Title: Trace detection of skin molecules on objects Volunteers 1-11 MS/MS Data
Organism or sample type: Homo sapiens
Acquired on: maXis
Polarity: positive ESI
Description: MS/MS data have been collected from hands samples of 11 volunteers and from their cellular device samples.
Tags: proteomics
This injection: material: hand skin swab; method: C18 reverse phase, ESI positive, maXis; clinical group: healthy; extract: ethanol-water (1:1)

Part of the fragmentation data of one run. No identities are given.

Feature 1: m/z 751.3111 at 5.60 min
(141.090,24)
(171.082,27)
(209.146,24)
(228.140,23)
(263.064,39)
(296.113,23)
(310.854,25)
(311.128,23)
(315.193,25)
(337.108,52)
(338.111,24)
(397.189,23)
(437.189,100)
(438.199,26)
(439.196,25)
(463.221,23)
(467.262,24)
(479.282,26)
(560.658,25)
(631.286,24)
(641.879,24)
(700.839,28)

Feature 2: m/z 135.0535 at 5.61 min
(133.044,22)
(135.053,100)

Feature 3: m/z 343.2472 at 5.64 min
(98.057,6)
(105.114,6)
(106.045,8)
(123.084,7)
(125.096,6)
(135.054,10)
(163.089,6)
(175.161,8)
(209.192,6)
(210.076,12)
(226.212,8)
(254.912,8)
(255.106,6)
(255.233,6)
(256.239,7)
(277.111,8)
(282.281,22)
(283.286,7)
(297.246,7)
(298.272,7)
(301.179,6)
(343.246,100)

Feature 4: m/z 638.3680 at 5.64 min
(133.081,7)
(159.063,7)
(184.085,7)
(188.095,8)
(224.761,7)
(225.083,8)
(245.226,7)
(277.177,8)
(279.341,7)
(293.085,8)
(321.149,8)
(324.110,8)
(324.252,100)
(325.255,25)
(325.323,8)
(327.233,8)
(335.266,8)
(391.277,8)
(482.732,8)
(509.886,9)
(547.777,9)
(564.828,8)

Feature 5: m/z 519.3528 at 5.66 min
(132.920,5)
(153.108,6)
(183.099,5)
(184.075,58)
(185.073,8)
(185.084,5)
(250.153,5)
(263.242,6)
(287.197,6)
(297.226,6)
(308.904,5)
(336.052,6)
(337.290,5)
(359.181,5)
(373.178,5)
(398.267,5)
(413.177,5)
(462.520,5)
(479.273,5)
(517.303,6)
(517.390,5)
(519.349,100)

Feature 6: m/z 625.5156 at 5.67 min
(125.151,7)
(151.087,7)
(164.921,9)
(166.090,9)
(171.136,7)
(213.116,8)
(214.123,7)
(223.085,7)
(324.252,100)
(324.302,8)
(325.150,7)
(325.255,24)
(326.260,7)
(335.236,7)
(339.247,8)
(428.691,7)
(566.768,9)
(584.365,7)
(591.193,7)
(603.261,7)
(622.423,9)
(623.378,12)

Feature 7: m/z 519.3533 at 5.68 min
(104.103,4)
(123.075,5)
(161.094,4)
(166.067,5)
(184.072,55)
(185.074,8)
(193.122,4)
(221.126,4)
(252.957,4)
(324.248,4)
(326.762,4)
(337.289,4)
(365.278,4)
(370.168,4)
(387.153,4)
(394.205,4)
(461.207,4)
(502.340,4)
(510.290,4)
(517.302,8)
(517.368,8)
(519.350,100)

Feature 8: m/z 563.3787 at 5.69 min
(97.024,6)
(136.089,7)
(149.089,7)
(177.046,7)
(181.094,5)
(209.146,7)
(217.119,5)
(242.279,5)
(265.133,5)
(305.223,5)
(311.110,5)
(318.155,6)
(319.220,7)
(324.250,6)
(345.207,5)
(383.164,7)
(421.314,5)
(450.266,5)
(468.720,5)
(538.364,5)
(561.340,11)
(563.375,100)

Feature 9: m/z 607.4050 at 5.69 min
(229.101,6)
(268.159,7)
(296.095,8)
(296.119,6)
(306.134,6)
(321.149,6)
(325.257,6)
(333.164,6)
(338.419,5)
(361.219,6)
(437.222,12)
(455.170,5)
(465.265,6)
(483.247,6)
(500.267,5)
(574.240,6)
(577.328,8)
(579.250,6)
(582.841,5)
(589.327,6)
(593.855,7)
(607.403,100)

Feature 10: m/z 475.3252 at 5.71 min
(99.062,9)
(134.055,9)
(176.063,9)
(199.147,8)
(213.122,8)
(214.178,8)
(215.133,11)
(221.114,8)
(267.336,8)
(277.091,8)
(324.293,9)
(337.272,20)
(361.184,10)
(381.188,9)
(388.163,8)
(422.200,8)
(423.190,8)
(429.255,9)
(449.274,12)
(460.290,10)
(473.289,14)
(475.320,100)

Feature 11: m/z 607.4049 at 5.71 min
(132.089,12)
(164.987,14)
(168.108,11)
(184.069,10)
(192.095,10)
(204.942,12)
(245.101,11)
(305.165,13)
(305.213,10)
(315.072,10)
(324.252,33)
(403.855,10)
(457.268,11)
(501.214,10)
(534.250,12)
(561.326,10)
(572.335,10)
(590.346,10)
(597.733,10)
(605.378,19)
(605.409,13)
(607.400,100)

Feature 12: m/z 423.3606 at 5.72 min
(101.062,26)
(137.098,24)
(218.860,25)
(229.180,22)
(235.241,25)
(253.092,24)
(253.178,21)
(261.095,20)
(291.873,23)
(294.107,23)
(301.164,30)
(320.291,100)
(321.292,39)
(321.341,27)
(322.297,42)
(323.137,22)
(336.223,24)
(376.130,20)
(405.259,24)
(421.273,23)
(421.682,47)
(423.362,90)

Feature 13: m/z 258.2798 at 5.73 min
(83.079,16)
(97.100,27)
(117.026,20)
(129.055,6)
(143.110,13)
(145.939,5)
(186.016,20)
(193.050,18)
(203.175,16)
(204.185,16)
(234.936,17)
(235.043,14)
(239.214,17)
(240.274,20)
(241.042,13)
(253.941,17)
(256.308,14)
(258.277,100)

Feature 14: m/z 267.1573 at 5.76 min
(109.103,29)
(112.978,28)
(119.086,38)
(140.965,31)
(157.080,27)
(160.083,28)
(213.099,19)
(252.106,27)
(267.159,100)

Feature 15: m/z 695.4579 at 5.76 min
(128.022,8)
(155.105,9)
(199.119,7)
(227.059,7)
(229.117,8)
(269.144,8)
(279.167,7)
(292.216,7)
(311.141,9)
(325.253,11)
(341.157,9)
(355.148,8)
(361.173,8)
(390.156,8)
(417.209,8)
(439.205,11)
(443.278,7)
(525.323,7)
(593.297,7)
(675.379,8)
(693.327,12)
(695.452,100)

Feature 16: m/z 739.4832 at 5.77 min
(117.882,19)
(123.051,13)
(242.870,12)
(257.108,15)
(269.085,15)
(269.176,13)
(281.148,19)
(307.179,14)
(324.289,13)
(356.158,14)
(389.229,17)
(406.321,14)
(410.964,15)
(429.182,15)
(473.204,15)
(679.406,13)
(689.349,13)
(707.927,12)
(732.112,13)
(732.764,15)
(737.496,80)
(739.488,100)

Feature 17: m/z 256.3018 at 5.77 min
(97.100,15)
(123.119,15)
(125.093,14)
(127.075,11)
(137.128,12)
(149.135,14)
(195.148,13)
(198.917,8)
(203.198,10)
(212.212,12)
(215.035,14)
(216.054,16)
(233.208,13)
(234.254,16)
(240.197,9)
(256.299,100)

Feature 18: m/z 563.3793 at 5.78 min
(101.056,9)
(151.077,10)
(199.133,12)
(210.102,12)
(245.185,9)
(250.112,10)
(297.195,9)
(322.076,10)
(404.751,9)
(405.104,11)
(410.127,10)
(411.280,9)
(421.254,9)
(436.659,9)
(445.258,9)
(450.249,9)
(520.045,11)
(524.254,10)
(526.843,11)
(561.262,11)
(561.330,17)
(563.377,100)

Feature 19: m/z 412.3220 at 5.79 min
(122.109,23)
(125.016,30)
(166.057,29)
(167.007,32)
(229.144,27)
(231.114,32)
(241.197,28)
(245.064,27)
(281.122,25)
(301.179,23)
(320.252,27)
(327.222,24)
(337.217,24)
(338.354,24)
(355.140,25)
(371.160,27)
(393.262,24)
(394.348,26)
(410.256,24)
(410.306,27)
(410.367,52)
(412.323,100)

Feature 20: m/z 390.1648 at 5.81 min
(117.874,29)
(128.913,32)
(133.083,29)
(174.068,29)
(177.160,34)
(202.966,33)
(210.039,34)
(220.987,29)
(269.182,32)
(269.246,100)
(270.250,41)
(270.307,31)
(279.210,35)
(285.175,31)
(287.188,91)
(310.122,46)
(351.130,29)
(362.680,37)
(367.143,81)
(382.278,35)
(385.153,75)
(388.344,57)

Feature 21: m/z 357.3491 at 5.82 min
(91.050,3)
(128.110,4)
(133.099,3)
(142.937,3)
(185.015,4)
(185.938,3)
(199.170,3)
(243.144,5)
(285.222,4)
(295.205,4)
(296.295,100)
(296.337,4)
(297.050,3)
(297.299,17)
(298.297,9)
(319.132,3)
(328.184,4)
(338.338,4)
(339.262,3)
(339.368,4)
(355.153,13)
(357.349,41)

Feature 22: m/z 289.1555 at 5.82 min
(137.975,16)
(177.035,27)
(177.054,19)
(179.106,13)
(184.077,22)
(204.081,20)
(215.838,21)
(219.167,17)
(227.963,19)
(231.175,17)
(233.100,18)
(234.093,23)
(236.984,24)
(249.188,14)
(256.238,21)
(261.149,16)
(262.114,22)
(271.204,17)
(277.079,23)
(279.733,12)
(287.205,22)
(289.152,100)

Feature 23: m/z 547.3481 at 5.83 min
(89.061,36)
(173.893,38)
(179.167,36)
(184.073,32)
(206.109,37)
(207.998,37)
(269.177,35)
(289.154,41)
(291.113,32)
(300.851,34)
(347.269,46)
(351.130,34)
(365.956,32)
(372.257,40)
(375.248,36)
(400.263,33)
(413.234,33)
(430.105,36)
(531.401,34)
(534.366,33)
(538.498,40)
(545.363,100)

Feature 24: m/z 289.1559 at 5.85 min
(111.115,14)
(135.117,12)
(141.114,12)
(156.983,10)
(177.038,12)
(198.968,12)
(213.082,12)
(222.978,14)
(223.127,4)
(233.083,19)
(234.087,12)
(246.776,4)
(251.103,10)
(252.157,5)
(253.207,10)
(269.027,10)
(269.157,3)
(287.204,11)
(287.244,8)
(289.153,100)

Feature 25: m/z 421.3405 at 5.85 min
(97.099,50)
(106.053,58)
(126.053,67)
(141.173,46)
(188.103,65)
(201.122,46)
(263.097,45)
(272.135,43)
(287.096,45)
(295.200,51)
(306.187,49)
(318.279,53)
(319.281,43)
(320.291,78)
(340.159,47)
(345.159,61)
(355.159,78)
(358.137,52)
(363.341,68)
(419.195,57)
(419.239,48)
(421.336,100)

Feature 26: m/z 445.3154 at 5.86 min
(121.071,25)
(146.112,22)
(168.989,21)
(175.040,29)
(201.007,25)
(207.095,20)
(229.126,28)
(244.121,20)
(254.202,26)
(262.984,21)
(275.026,22)
(299.208,22)
(325.279,20)
(367.163,25)
(368.162,20)
(383.145,21)
(410.260,21)
(424.714,20)
(427.218,20)
(428.357,20)
(443.290,29)
(445.314,100)

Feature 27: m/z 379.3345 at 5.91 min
(157.011,70)
(188.076,83)
(191.140,70)
(201.156,57)
(204.072,72)
(221.869,68)
(229.204,58)
(234.221,68)
(243.301,77)
(297.232,77)
(315.108,55)
(318.276,68)
(319.280,70)
(329.135,57)
(338.097,93)
(338.137,57)
(339.161,80)
(340.188,48)
(367.197,83)
(377.227,72)
(377.257,68)
(377.690,100)

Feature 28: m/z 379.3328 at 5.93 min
(97.061,46)
(97.099,47)
(109.051,34)
(154.934,34)
(207.046,43)
(208.106,43)
(232.080,38)
(240.965,42)
(242.044,48)
(250.092,41)
(262.203,39)
(297.238,79)
(301.068,41)
(318.045,55)
(318.274,57)
(328.180,54)
(332.282,45)
(336.169,34)
(377.180,39)
(377.227,77)
(377.296,35)
(379.332,100)

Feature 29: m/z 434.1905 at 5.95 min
(154.932,21)
(188.108,25)
(203.044,24)
(221.132,24)
(261.169,21)
(287.201,22)
(290.109,28)
(311.183,24)
(331.213,100)
(349.146,24)
(370.152,20)
(381.196,22)
(381.293,24)
(393.164,51)
(393.210,23)
(393.258,23)
(394.152,25)
(409.172,21)
(411.178,60)
(417.912,24)
(428.184,21)
(432.238,21)

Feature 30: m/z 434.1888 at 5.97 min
(135.133,23)
(204.097,24)
(205.010,27)
(223.130,39)
(225.158,51)
(227.011,26)
(241.147,65)
(246.083,25)
(259.002,24)
(259.159,24)
(275.148,31)
(301.144,23)
(308.184,28)
(313.081,24)
(313.209,54)
(315.207,29)
(321.192,24)
(331.216,63)
(393.163,100)
(400.083,24)
(411.172,94)
(412.172,63)
